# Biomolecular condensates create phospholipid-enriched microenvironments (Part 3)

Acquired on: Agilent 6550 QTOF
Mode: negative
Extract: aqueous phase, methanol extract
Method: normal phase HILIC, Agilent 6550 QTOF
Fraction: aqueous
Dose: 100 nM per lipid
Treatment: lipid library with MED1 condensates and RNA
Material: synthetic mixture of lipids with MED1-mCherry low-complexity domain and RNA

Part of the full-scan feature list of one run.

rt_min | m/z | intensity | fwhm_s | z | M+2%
5.58 | 199.170 | 2.7e4 | 39 | - | -
5.59 | 170.991 | 3.9e4 | 114 | - | -
5.59 | 171.139 | 3.0e4 | 58 | - | -
5.66 | 401.129 | 3.2e4 | 10 | - | -
5.72 | 289.281 | 3.8e4 | 7 | - | -
5.89 | 220.989 | 2.8e4 | 14 | - | -
5.91 | 523.051 | 3.4e4 | 11 | - | -
5.91 | 244.987 | 2.4e4 | 7 | - | -
6.01 | 114.933 | 2.7e4 | 24 | - | -
6.02 | 658.066 | 2.6e4 | 30 | - | -
6.06 | 289.274 | 3.9e4 | 8 | - | -
6.25 | 171.068 | 2.6e4 | 9 | - | -
6.25 | 242.987 | 2.5e4 | 10 | - | -
6.34 | 157.124 | 2.7e4 | 15 | - | -
6.34 | 193.087 | 2.6e4 | 8 | - | -
6.35 | 607.155 | 2.6e4 | 19 | - | -
6.55 | 99.009 | 2.7e4 | 27 | - | -
6.60 | 194.990 | 2.6e4 | 4 | - | -
6.63 | 310.174 | 2.7e4 | 12 | - | -
6.97 | 193.087 | 2.9e4 | 14 | - | -
7.03 | 658.066 | 2.6e4 | 9 | - | -
7.15 | 951.164 | 3.0e4 | 28 | - | -
7.18 | 607.153 | 2.8e4 | 38 | - | -
7.30 | 413.025 | 2.8e4 | 9 | - | -
7.33 | 941.209 | 2.6e4 | 6 | - | -
7.35 | 170.992 | 2.3e4 | 8 | - | -
7.38 | 194.990 | 2.7e4 | 13 | - | -
7.46 | 215.067 | 2.5e4 | 11 | - | -
7.50 | 170.992 | 2.6e4 | 6 | - | -
7.53 | 289.274 | 3.4e4 | 18 | - | -
7.66 | 473.032 | 2.9e4 | 55 | - | -
7.66 | 447.036 | 2.9e4 | 59 | - | -
7.78 | 74.025 | 3.8e4 | 11 | - | -
7.79 | 174.937 | 3.2e4 | 58 | - | -
7.81 | 194.990 | 2.6e4 | 10 | - | -
7.92 | 226.991 | 2.3e4 | 6 | - | -
7.94 | 366.050 | 2.9e4 | 6 | - | -
7.96 | 149.010 | 2.6e4 | 4 | - | -
7.97 | 204.032 | 2.6e4 | 4 | - | -
7.97 | 232.050 | 2.3e4 | 6 | - | -
7.99 | 189.040 | 3.1e4 | 17 | - | -
7.99 | 173.008 | 2.6e4 | 7 | - | -
8.01 | 209.015 | 3.8e4 | 10 | - | -
8.02 | 216.986 | 2.4e4 | 4 | - | -
8.04 | 241.073 | 2.9e4 | 45 | - | -
8.09 | 325.181 | 2.9e4 | 51 | - | -
8.11 | 182.020 | 2.0e4 | 22 | - | -
8.12 | 129.056 | 2.2e4 | 78 | - | -
8.16 | 314.068 | 3.7e4 | 86 | - | -
8.16 | 118.993 | 2.7e4 | 107 | - | -
8.16 | 119.035 | 2.4e4 | 82 | - | -
8.16 | 223.043 | 2.2e4 | 6 | - | -
8.16 | 201.113 | 2.1e4 | 18 | - | -
8.19 | 217.046 | 3.4e4 | 16 | - | -
8.19 | 181.027 | 3.0e4 | 17 | - | -
8.19 | 269.029 | 2.9e4 | 8 | - | -
8.19 | 168.991 | 2.2e4 | 81 | - | -
8.21 | 281.069 | 2.4e4 | 8 | - | -
8.24 | 170.046 | 2.3e4 | 8 | - | -
8.24 | 130.994 | 2.2e4 | 79 | - | -
8.24 | 350.914 | 1.9e4 | 16 | - | -
8.24 | 100.005 | 1.6e4 | 69 | - | -
8.26 | 347.136 | 2.4e4 | 9 | - | -
8.26 | 162.030 | 2.2e4 | 14 | - | -
8.26 | 401.302 | 1.9e4 | 7 | - | -
8.26 | 487.028 | 1.8e4 | 17 | - | -
8.26 | 225.019 | 1.6e4 | 8 | - | -
8.27 | 132.031 | 2.3e4 | 18 | - | -
8.27 | 218.077 | 2.2e4 | 13 | - | -
8.27 | 189.040 | 1.8e4 | 16 | - | -
8.29 | 357.024 | 2.4e4 | 24 | - | -
8.29 | 154.018 | 1.9e4 | 7 | - | -
8.31 | 508.053 | 1.8e4 | 16 | - | -
8.31 | 317.025 | 1.7e4 | 14 | - | -
8.31 | 467.140 | 1.4e4 | 11 | - | -
8.32 | 365.236 | 1.9e4 | 72 | - | -
8.32 | 352.039 | 1.3e4 | 5 | - | -
8.32 | 231.175 | 1.3e4 | 34 | - | -
8.32 | 215.066 | 1.1e4 | 7 | - | -
8.34 | 44.998 | 3.3e4 | 79 | - | -
8.34 | 430.835 | 3.0e4 | 18 | - | -
8.34 | 371.868 | 2.2e4 | 17 | - | -
8.34 | 314.927 | 1.8e4 | 17 | - | -
8.34 | 540.949 | 1.7e4 | 13 | - | -
8.34 | 215.937 | 1.4e4 | 7 | - | -
8.34 | 188.015 | 1.3e4 | 10 | - | -
8.34 | 240.132 | 1.2e4 | 30 | - | -
8.34 | 412.824 | 1.2e4 | 8 | - | -
8.34 | 494.827 | 1.1e4 | 8 | - | -
8.34 | 659.060 | 1.1e4 | 6 | - | -
8.36 | 177.041 | 3.6e4 | 26 | - | -
8.36 | 156.003 | 2.9e4 | 107 | - | -
8.36 | 434.861 | 2.5e4 | 21 | - | -
8.36 | 297.280 | 2.5e4 | 86 | - | -
8.36 | 194.990 | 2.5e4 | 32 | - | -
8.36 | 182.989 | 2.2e4 | 19 | - | -
8.36 | 183.004 | 1.8e4 | 16 | - | -
8.36 | 515.049 | 1.3e4 | 6 | - | -
8.36 | 306.907 | 1.1e4 | 6 | - | -
8.36 | 331.947 | 1.1e4 | 4 | - | -
8.37 | 493.079 | 1.9e4 | 10 | - | -
8.37 | 71.014 | 1.7e4 | 7 | - | -
8.37 | 616.057 | 1.5e4 | 13 | - | -
8.37 | 311.295 | 1.4e4 | 37 | - | -
8.37 | 393.267 | 1.2e4 | 9 | - | -
8.37 | 185.117 | 1.1e4 | 5 | - | -
8.37 | 335.901 | 1.0e4 | 5 | - | -
8.37 | 267.053 | 9.8e3 | 4 | - | -
8.39 | 287.921 | 3.0e4 | 8 | - | -
8.39 | 220.989 | 2.8e4 | 97 | - | -
8.39 | 89.024 | 2.7e4 | 13 | - | -
8.39 | 267.015 | 2.5e4 | 95 | - | -
8.39 | 372.867 | 1.9e4 | 13 | - | -
8.39 | 352.858 | 1.8e4 | 12 | - | -
8.39 | 210.932 | 1.6e4 | 12 | - | -
8.39 | 255.164 | 1.4e4 | 31 | - | -
8.39 | 325.311 | 1.3e4 | 34 | - | -
8.39 | 252.134 | 1.3e4 | 12 | - | -
8.39 | 199.134 | 1.2e4 | 65 | - | -
8.39 | 187.026 | 1.2e4 | 11 | - | -
8.39 | 170.014 | 1.0e4 | 4 | - | -
8.39 | 658.057 | 9.5e3 | 4 | - | -
8.40 | 225.010 | 3.4e4 | 7 | - | -
8.40 | 170.992 | 2.8e4 | 107 | - | -
8.40 | 264.966 | 2.2e4 | 7 | - | -
8.40 | 262.955 | 1.9e4 | 8 | - | -
8.40 | 73.030 | 1.5e4 | 5 | - | -
8.40 | 655.420 | 1.4e4 | 33 | - | -
8.40 | 131.008 | 1.2e4 | 9 | - | -
8.40 | 201.087 | 1.2e4 | 7 | - | -
8.40 | 251.094 | 1.0e4 | 4 | - | -
8.42 | 60.993 | 3.3e4 | 11 | - | -
8.42 | 287.952 | 2.9e4 | 9 | - | -
8.42 | 194.906 | 2.7e4 | 28 | - | -
8.42 | 251.006 | 2.1e4 | 7 | - | -
8.42 | 129.019 | 2.0e4 | 6 | - | -
8.42 | 192.992 | 1.7e4 | 68 | - | -
8.42 | 295.154 | 1.7e4 | 4 | - | -
8.42 | 337.029 | 1.2e4 | 5 | - | -
8.42 | 226.011 | 1.1e4 | 8 | - | -
8.44 | 172.025 | 3.3e4 | 7 | - | -
8.44 | 210.993 | 2.2e4 | 17 | - | -
8.44 | 165.024 | 2.2e4 | 8 | - | -
8.44 | 253.037 | 1.9e4 | 5 | - | -
8.44 | 220.940 | 1.9e4 | 8 | - | -
8.44 | 250.004 | 1.8e4 | 8 | - | -
8.44 | 146.046 | 1.7e4 | 7 | - | -
8.44 | 229.045 | 1.4e4 | 4 | - | -
8.44 | 283.015 | 1.4e4 | 11 | - | -
8.44 | 305.006 | 1.4e4 | 34 | - | -
8.44 | 361.017 | 1.2e4 | 11 | - | -
8.44 | 339.016 | 1.1e4 | 5 | - | -
8.44 | 301.014 | 1.0e4 | 5 | - | -
8.44 | 510.022 | 9.4e3 | 4 | - | -
8.45 | 352.045 | 3.0e4 | 7 | - | -
8.45 | 204.053 | 2.1e4 | 7 | - | -
8.45 | 39.004 | 2.1e4 | 69 | - | -
8.45 | 285.004 | 1.8e4 | 68 | - | -
8.45 | 243.895 | 1.7e4 | 10 | - | -
8.45 | 359.004 | 1.7e4 | 40 | - | -
8.45 | 392.014 | 1.5e4 | 13 | - | -
8.45 | 239.022 | 1.4e4 | 18 | - | -
8.45 | 363.011 | 1.3e4 | 10 | - | -
8.45 | 331.013 | 1.3e4 | 8 | - | -
8.45 | 405.019 | 1.3e4 | 9 | - | -
8.45 | 269.005 | 1.2e4 | 16 | - | -
8.45 | 320.999 | 1.2e4 | 11 | - | -
8.45 | 312.013 | 1.1e4 | 18 | - | -
8.45 | 372.021 | 1.1e4 | 8 | - | -
8.45 | 281.009 | 1.0e4 | 4 | - | -
8.45 | 338.018 | 1.0e4 | 24 | - | -
8.45 | 270.006 | 9.7e3 | 27 | - | -
8.45 | 388.022 | 9.7e3 | 11 | - | -
8.45 | 368.013 | 9.7e3 | 26 | - | -
8.45 | 330.015 | 9.4e3 | 4 | - | -
8.45 | 257.006 | 9.4e3 | 7 | - | -
8.45 | 365.011 | 9.2e3 | 7 | - | -
8.45 | 383.015 | 9.1e3 | 25 | - | -
8.45 | 396.017 | 8.9e3 | 17 | - | -
8.45 | 645.025 | 8.9e3 | 16 | - | -
8.45 | 474.021 | 8.9e3 | 8 | - | -
8.45 | 480.021 | 8.7e3 | 22 | - | -
8.47 | 411.026 | 3.6e4 | 4 | - | -
8.47 | 334.014 | 3.2e4 | 8 | - | -
8.47 | 268.014 | 2.7e4 | 11 | - | -
8.47 | 234.005 | 2.7e4 | 19 | - | -
8.47 | 246.991 | 2.3e4 | 6 | - | -
8.47 | 433.016 | 2.3e4 | 38 | 1 | -
8.47 | 182.995 | 2.2e4 | 10 | - | -
8.47 | 226.993 | 2.2e4 | 70 | - | -
8.47 | 309.001 | 1.9e4 | 69 | - | -
8.47 | 302.998 | 1.8e4 | 50 | - | -
8.47 | 202.999 | 1.5e4 | 33 | - | -
8.47 | 355.012 | 1.4e4 | 27 | - | -
8.47 | 216.012 | 1.3e4 | 16 | - | -
8.47 | 575.010 | 1.3e4 | 10 | - | -
8.47 | 381.013 | 1.2e4 | 11 | - | -
8.47 | 553.008 | 1.2e4 | 19 | - | -
8.47 | 601.020 | 1.2e4 | 11 | - | -
8.47 | 377.001 | 1.2e4 | 11 | - | -
